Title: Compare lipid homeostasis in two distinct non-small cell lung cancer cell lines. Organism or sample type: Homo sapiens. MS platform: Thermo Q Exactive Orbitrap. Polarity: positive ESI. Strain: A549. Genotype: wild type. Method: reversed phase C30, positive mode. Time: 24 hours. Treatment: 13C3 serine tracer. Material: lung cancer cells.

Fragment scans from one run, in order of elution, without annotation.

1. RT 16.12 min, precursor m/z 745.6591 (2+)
72.0807: 17% / 89.1071: 24% / 91.9913: 17% / 105.0698: 48% / 117.0695: 11% / 131.0857: 21% / 145.1011: 9% / 187.0366: 9% / 325.3146: 9% / 384.3267: 100% / 385.3295: 22% / 386.3393: 24% / 387.3453: 26% / 401.3536: 60% / 402.3571: 19% / 484.9094: 10% / 665.5985: 12% / 731.7057: 11%

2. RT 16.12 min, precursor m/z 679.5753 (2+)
70.0349: 4% / 77.8641: 5% / 89.5072: 4% / 100.1117: 12% / 167.2548: 4% / 184.0734: 63% / 185.0768: 10% / 193.2783: 5% / 214.8122: 5% / 308.2038: 4% / 379.3668: 9% / 381.3824: 18% / 405.8674: 5% / 496.6500: 5% / 598.7368: 5% / 643.6106: 5% / 661.6334: 7% / 679.5734: 100%

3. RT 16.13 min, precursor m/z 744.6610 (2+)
60.0807: 11% / 105.0698: 84% / 117.0695: 22% / 122.0967: 19% / 131.0854: 12% / 355.3022: 10% / 358.3097: 12% / 382.3091: 28% / 384.3255: 100% / 386.3408: 88% / 399.3369: 24% / 401.3525: 50% / 403.3675: 19% / 417.3457: 14% / 522.3645: 10% / 585.1572: 11% / 663.5771: 11% / 681.5823: 12%

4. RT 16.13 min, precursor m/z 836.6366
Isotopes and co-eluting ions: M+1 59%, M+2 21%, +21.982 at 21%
86.0964: 8% / 184.0733: 100%

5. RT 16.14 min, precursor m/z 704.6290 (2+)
105.0698: 56% / 106.0731: 23% / 117.0698: 13% / 131.0854: 15% / 184.0733: 26% / 358.3098: 49% / 359.3130: 100% / 360.3165: 57% / 375.3349: 10% / 376.3391: 23% / 377.3418: 14% / 384.3256: 24% / 385.3288: 65% / 386.3326: 48% / 401.3520: 10% / 402.3555: 29% / 403.3577: 22% / 641.5866: 17%

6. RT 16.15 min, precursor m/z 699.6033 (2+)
81.0695: 15% / 105.0697: 74% / 117.0697: 26% / 122.0956: 15% / 131.0852: 16% / 145.1011: 23% / 188.5636: 15% / 199.1477: 15% / 238.5665: 15% / 271.5238: 15% / 382.3091: 45% / 384.3266: 100% / 386.3403: 15% / 399.3363: 34% / 400.3193: 26% / 401.3502: 40% / 417.3435: 20% / 641.7758: 16%

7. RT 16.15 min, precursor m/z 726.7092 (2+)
64.9155: 4% / 90.5873: 4% / 100.1118: 42% / 117.1387: 7% / 122.4908: 4% / 125.5104: 4% / 160.5560: 4% / 225.3720: 5% / 226.7842: 5% / 364.3558: 22% / 381.3827: 100% / 382.3848: 7% / 384.3251: 6% / 389.1505: 5% / 493.2005: 5% / 607.4548: 5% / 645.6282: 62% / 695.9693: 6%

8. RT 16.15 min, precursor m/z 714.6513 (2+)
58.0652: 38% / 91.9981: 17% / 105.0697: 49% / 117.0691: 12% / 117.8562: 10% / 131.0853: 13% / 141.2776: 11% / 145.1011: 10% / 174.7078: 11% / 215.1193: 12% / 358.3100: 37% / 384.3265: 100% / 386.3396: 45% / 401.3534: 38% / 591.7785: 11% / 596.7850: 12% / 686.1166: 10% / 739.8779: 12%

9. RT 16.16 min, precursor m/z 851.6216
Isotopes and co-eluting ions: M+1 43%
84.8829: 4% / 91.9911: 6% / 116.9678: 46% / 126.8580: 5% / 195.0359: 100% / 239.1862: 6% / 627.0117: 6%

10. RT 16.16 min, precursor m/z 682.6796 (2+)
83.0854: 3% / 100.1120: 65% / 101.1154: 10% / 117.1386: 13% / 355.3678: 4% / 364.3568: 18% / 365.3606: 22% / 381.3836: 77% / 382.3867: 100% / 619.6105: 7% / 646.6317: 88%

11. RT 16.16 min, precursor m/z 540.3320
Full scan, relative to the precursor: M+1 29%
52.1891: 80% / 63.6849: 66% / 74.4342: 100% / 99.5177: 82% / 215.9419: 99% / 241.5347: 88% / 408.3297: 93%

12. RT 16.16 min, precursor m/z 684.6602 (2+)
100.1121: 20% / 105.0697: 44% / 106.0733: 10% / 117.0699: 21% / 122.0966: 6% / 131.0854: 32% / 132.0890: 10% / 145.1008: 11% / 355.2979: 12% / 356.3023: 15% / 382.3854: 18% / 383.3888: 25% / 384.3258: 71% / 384.3939: 6% / 385.3289: 100% / 401.3528: 19% / 402.3558: 28% / 648.6343: 25%
